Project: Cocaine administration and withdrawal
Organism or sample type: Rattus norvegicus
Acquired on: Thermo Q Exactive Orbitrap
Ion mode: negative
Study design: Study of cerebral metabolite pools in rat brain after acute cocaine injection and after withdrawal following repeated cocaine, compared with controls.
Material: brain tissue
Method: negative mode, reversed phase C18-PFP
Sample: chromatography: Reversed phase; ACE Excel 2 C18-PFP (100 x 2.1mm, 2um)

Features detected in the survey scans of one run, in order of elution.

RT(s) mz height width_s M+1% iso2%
111 187.1 1.6e4 2 - -
112 341.1 9.7e3 2 - -
112 240.1 8.5e3 1 - -
112 436.3 2.6e4 3 22 -
112 454.2 2.5e4 3 23 -
112 270.1 1.4e4 2 18 -
112 593.0 8.0e3 2 - -
112 304.2 7.7e3 2 - -
112 772.5 7.4e3 2 - -
113 352.1 2.0e4 1 35 16
113 286.1 7.7e3 3 - -
113 433.2 7.7e3 2 - -
113 272.1 1.9e4 2 25 -
113 530.3 6.6e3 6 - -
114 284.9 2.2e4 2 - -
114 241.0 1.6e4 2 - -
114 499.2 1.1e4 3 33 -
114 125.0 9.4e3 2 - -
114 356.1 9.2e3 2 - -
114 453.3 3.7e4 2 - -
114 296.1 1.1e4 3 - -
114 349.2 8.9e3 4 - -
114 252.2 7.1e3 2 - -
115 331.2 2.1e4 2 - -
115 526.3 1.7e4 2 32 -
115 551.3 1.1e4 3 - -
115 332.2 8.2e3 2 - -
115 220.1 1.2e4 1 - -
115 596.4 1.1e4 3 - -
115 414.3 7.2e3 3 - -
115 597.4 7.1e3 3 - -
115 239.1 6.7e3 3 - -
116 249.1 3.7e4 2 15 10
116 540.4 3.0e4 3 47 -
116 218.1 2.8e4 2 - -
116 715.3 2.7e4 2 31 -
116 385.2 2.7e4 2 39 -
116 345.1 2.6e4 2 27 11
116 240.1 1.7e4 2 - -
116 215.1 1.6e4 2 - -
116 542.4 1.3e4 2 19 -
116 231.1 1.3e4 2 - -
116 940.5 1.2e4 3 - -
116 367.3 1.1e4 3 - -
116 754.5 1.1e4 1 46 -
116 360.1 1.1e4 2 37 -
116 714.4 1.0e4 2 - -
116 560.3 9.0e3 2 51 -
116 753.4 9.0e3 2 - -
116 230.1 8.1e3 2 - -
116 521.2 7.8e3 3 - -
116 261.1 7.3e3 3 - -
116 457.2 7.1e3 2 - -
116 465.2 6.5e3 3 - -
116 187.1 4.5e4 2 - -
116 245.2 1.7e4 2 - -
116 387.2 1.4e4 2 30 -
116 233.1 1.3e4 2 - -
116 210.1 1.0e4 3 - -
116 406.2 9.7e3 4 - -
116 555.4 8.2e3 3 - -
116 413.3 8.1e3 3 - -
116 939.3 8.1e3 2 - -
116 314.2 7.8e3 4 - -
116 192.1 7.6e3 3 - -
116 732.3 7.4e3 2 - -
116 918.1 7.3e3 2 67 -
116 405.3 7.2e3 2 - -
116 744.2 7.1e3 2 - -
116 833.1 6.4e3 4 - -
117 375.1 1.7e4 2 30 -
117 253.9 1.0e4 3 - -
117 946.7 7.3e3 3 - -
117 746.3 6.8e3 4 - -
117 707.3 6.6e3 5 - -
117 369.1 4.6e4 3 31 16
117 293.2 1.8e4 2 22 -
117 438.2 1.5e4 2 - -
117 563.2 1.5e4 3 44 29
117 996.1 7.4e3 3 46 -
117 308.2 7.0e3 3 - -
118 683.1 4.3e4 1 34 13
118 516.3 4.2e4 2 52 -
118 328.9 3.8e4 2 19 -
118 518.3 1.6e4 2 - -
118 147.1 1.4e4 1 - -
118 721.3 1.2e4 2 61 -
118 351.3 1.1e4 4 - -
118 449.2 9.3e3 3 42 -
118 536.2 9.0e3 3 40 -
118 556.3 7.9e3 3 - -
118 535.3 6.9e3 3 - -
118 804.1 6.9e3 2 70 -
118 691.3 6.5e3 7 65 -
118 557.2 6.4e3 5 - -
118 803.5 2.1e4 2 - -
118 862.1 1.4e4 2 52 -
118 335.3 1.0e4 2 - -
118 484.2 8.9e3 4 - -
118 328.3 8.5e3 2 - -
